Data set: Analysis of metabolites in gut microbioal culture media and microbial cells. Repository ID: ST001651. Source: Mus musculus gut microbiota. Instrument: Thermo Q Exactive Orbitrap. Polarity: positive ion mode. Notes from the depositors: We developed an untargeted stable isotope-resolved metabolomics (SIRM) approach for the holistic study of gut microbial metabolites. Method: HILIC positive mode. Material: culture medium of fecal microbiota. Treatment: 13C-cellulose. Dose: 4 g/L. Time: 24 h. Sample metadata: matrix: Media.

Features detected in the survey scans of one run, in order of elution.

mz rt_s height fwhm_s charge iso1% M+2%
129.0659 158 7.4e5 29 - - -
134.1175 158 7.4e5 14 - - -
70.0660 158 6.5e5 27 - - -
300.1938 158 6.2e5 17 - - -
301.2923 158 5.7e5 34 - - -
259.1284 160 5.2e6 20 1 14 -
118.0864 160 4.6e6 47 - - -
212.1025 160 3.3e6 11 1 10 -
263.0691 160 2.2e6 19 - - -
104.0709 160 1.8e6 24 - - -
136.0756 160 1.3e6 34 - - -
251.1134 160 1.2e6 10 - - -
81.0454 160 8.8e5 7 - - -
215.0927 160 8.1e5 79 - - -
118.1228 160 7.9e5 91 - - -
85.0594 160 7.0e5 16 - - -
281.1101 160 6.8e5 19 - - -
186.0759 160 6.6e5 11 - - -
223.1075 160 6.2e5 33 - - -
101.1077 160 6.1e5 11 - - -
471.2914 160 5.2e5 16 - - -
142.0630 161 1.5e6 16 - - -
130.0651 161 7.9e5 36 - - -
230.1448 161 6.5e5 9 - - -
288.1913 161 5.3e5 16 - - -
146.1650 162 5.6e6 27 - - -
241.1542 162 3.5e6 30 1 12 -
148.0966 162 3.0e6 17 - - -
343.2333 162 1.2e6 24 1 21 -
76.0949 162 9.3e5 26 - - -
234.0766 162 6.0e5 26 - - -
524.2192 162 5.5e5 14 - - -
184.0947 164 1.0e6 23 - - -
183.0763 164 9.7e5 14 - - -
118.0653 164 7.4e5 37 - - -
306.1806 164 6.6e5 21 - - -
515.2813 164 6.2e5 16 - - -
200.1028 165 8.4e5 19 - - -
149.0597 165 5.9e5 26 - - -
211.0862 165 5.4e5 21 - - -
287.2071 165 5.2e5 31 - - -
264.1313 168 8.5e5 17 - - -
246.1808 168 8.0e5 21 - - -
178.0860 168 7.8e5 36 - - -
86.0970 170 2.9e6 10 - - -
300.2890 170 2.7e6 29 - - -
202.0464 170 2.2e6 29 - - -
124.0758 170 2.1e6 29 - - -
146.0599 170 2.1e6 34 - - -
170.0745 170 2.1e6 33 - - -
203.1175 170 2.0e6 21 - - -
265.0965 170 1.0e6 24 1 18 -
160.0756 170 1.0e6 27 - - -
356.0515 170 8.4e5 27 1 22 -
282.2787 170 8.3e5 26 - - -
148.0392 170 8.1e5 24 - - -
250.1161 170 6.8e5 17 - - -
290.1525 170 6.3e5 27 - - -
234.0184 171 1.0e6 26 - - -
132.0477 171 9.1e5 30 - - -
328.3202 171 8.3e5 29 - - -
158.1650 171 6.1e5 26 - - -
110.0603 174 4.8e6 44 1 5 -
209.1030 174 2.6e6 40 1 8 -
187.1439 174 1.9e6 47 1 13 -
169.0759 174 1.4e6 41 - - -
269.0373 174 1.0e6 27 - - -
277.1265 174 7.5e5 16 - - -
86.0606 175 4.9e6 70 - - -
585.2692 175 1.5e6 19 1 38 -
149.0233 175 9.3e5 13 - - -
239.1132 180 1.3e6 40 - - -
348.3325 181 1.3e6 19 - - -
132.0966 181 5.9e5 20 - - -
255.1446 182 2.4e6 41 - - -
216.1591 182 1.5e6 14 - - -
250.1433 184 9.0e5 16 - - -
184.0602 187 9.3e5 11 - - -
132.0966 187 5.7e5 11 - - -
257.0915 188 5.3e5 14 - - -
247.1072 190 1.8e6 16 1 19 -
334.3248 190 5.2e5 29 - - -
317.3177 191 2.2e6 31 - - -
335.3282 192 1.5e6 30 - - -
299.3072 195 1.8e6 24 - - -
466.4226 195 1.5e6 21 - - -
380.3859 195 1.4e6 30 - - -
316.3139 195 7.0e5 33 - - -
378.3701 197 9.5e5 29 - - -
465.4194 197 6.9e5 17 - - -
298.3038 197 6.2e5 23 - - -
664.4896 197 5.3e5 36 - - -
200.1278 198 6.3e5 29 - - -
236.1277 200 3.3e6 14 - - -
238.1339 200 9.0e5 14 - - -
206.1569 200 6.8e5 14 - - -
202.1435 201 5.6e6 16 1 13 23
247.2011 201 8.7e5 16 - - -
464.4064 201 6.7e5 20 - - -
132.1060 201 5.7e5 37 - - -
281.1853 201 5.5e5 13 - - -
184.1330 201 5.0e5 17 - - -
167.1541 205 1.1e6 51 - - -
242.0478 205 6.6e5 11 - - -
436.3413 207 3.2e6 26 - - -
260.0371 207 1.7e6 13 - - -
298.0593 207 1.4e6 11 1 14 -
102.1281 207 1.3e6 27 - - -
365.1812 207 1.2e6 20 - - -
169.0857 207 7.1e5 39 - - -
222.1066 207 5.2e5 11 - - -
316.2225 207 5.1e5 16 - - -
220.0999 208 1.4e6 13 - - -
261.0406 208 5.6e5 11 - - -
150.0582 211 6.3e5 11 - - -
332.0106 211 6.0e5 23 - - -
190.0894 212 2.1e6 13 - - -
111.0919 212 1.9e6 40 - - -
182.1174 212 1.8e6 9 - - -
316.0158 212 1.3e6 11 - - -
139.0753 212 1.1e6 24 - - -
537.1649 212 1.1e6 30 - - -
227.1274 212 6.9e5 26 - - -
361.0632 212 5.0e5 11 - - -
113.1075 214 1.7e6 34 - - -
245.1856 214 1.3e6 14 1 21 -
470.3691 214 6.8e5 14 - - -
538.1616 214 6.8e5 34 - - -
279.1699 214 6.8e5 14 - - -
349.3448 215 1.7e6 16 - - -
132.0967 215 9.1e5 39 - - -
158.1175 215 5.6e5 21 - - -
350.3481 217 5.0e6 14 - - -
204.1228 217 2.2e6 11 - - -
144.9820 217 6.6e5 19 - - -
304.2871 218 5.3e6 13 - - -
435.3813 218 4.3e6 13 - - -
250.2556 218 3.1e6 13 - - -
233.2484 218 2.8e6 13 - - -
285.2731 218 2.4e6 13 - - -
267.2627 218 2.2e6 13 - - -
271.2263 218 1.9e6 13 1 15 -
158.1538 218 1.0e6 19 - - -
116.1072 218 1.0e6 30 - - -
232.2451 218 9.0e5 14 - - -
88.0762 218 8.9e5 29 - - -
437.3445 218 8.8e5 26 - - -
132.0977 218 8.4e5 30 - - -
132.1071 218 7.4e5 47 - - -
322.3171 218 7.0e5 10 - - -
194.1747 218 6.9e5 14 - - -
434.3789 218 6.8e5 11 - - -
163.1608 218 6.7e5 13 - - -
370.2328 218 6.6e5 17 - - -
119.1438 218 6.4e5 11 - - -
191.1830 218 6.3e5 16 - - -
249.2522 218 6.1e5 11 - - -
214.1434 218 6.0e5 19 - - -
420.3309 218 5.9e5 13 - - -
231.0795 218 5.7e5 19 - - -
181.1713 218 5.6e5 14 - - -
141.1385 218 5.5e5 26 - - -
99.0921 218 5.3e5 21 - - -
289.2367 218 5.0e5 14 - - -
209.1936 218 5.0e5 16 - - -
358.1754 218 4.8e5 26 - - -
300.0387 218 4.8e5 14 - - -
114.0916 220 3.5e6 23 - - -
239.1387 220 2.3e6 21 1 15 -
190.1346 220 2.0e6 13 1 21 23
253.2158 220 2.0e6 13 1 18 -
266.0876 220 1.5e6 10 - - -
142.1226 220 1.4e6 14 - - -
170.1174 220 1.2e6 14 - - -
279.2314 220 1.2e6 19 1 31 -
224.1189 220 9.0e5 13 - - -
303.2839 220 8.0e5 13 - - -
145.1503 220 7.2e5 17 - - -
282.0824 220 7.1e5 9 - - -
130.1314 220 6.0e5 17 - - -
179.1557 220 6.0e5 14 - - -
148.1418 220 5.9e5 14 - - -
284.1965 220 4.9e5 17 - - -
297.9622 220 4.8e5 14 - - -
391.1638 221 7.5e5 14 - - -
246.1121 221 4.9e5 7 - - -
284.0438 222 2.6e6 11 1 13 30
301.0636 222 2.4e6 19 1 20 -
556.3621 222 8.9e5 19 - - -
234.0181 222 8.6e5 14 - - -
259.1647 222 5.8e5 13 - - -
370.0309 222 5.7e5 19 - - -
260.1389 222 5.6e5 13 - - -
284.1388 224 3.6e6 14 - - -
355.2624 224 2.5e6 21 1 25 -
202.0465 224 2.5e6 10 - - -
176.1643 224 1.0e6 23 - - -
111.0807 224 8.1e5 10 - - -
265.9904 224 7.3e5 14 - - -
288.0572 224 6.4e5 7 - - -
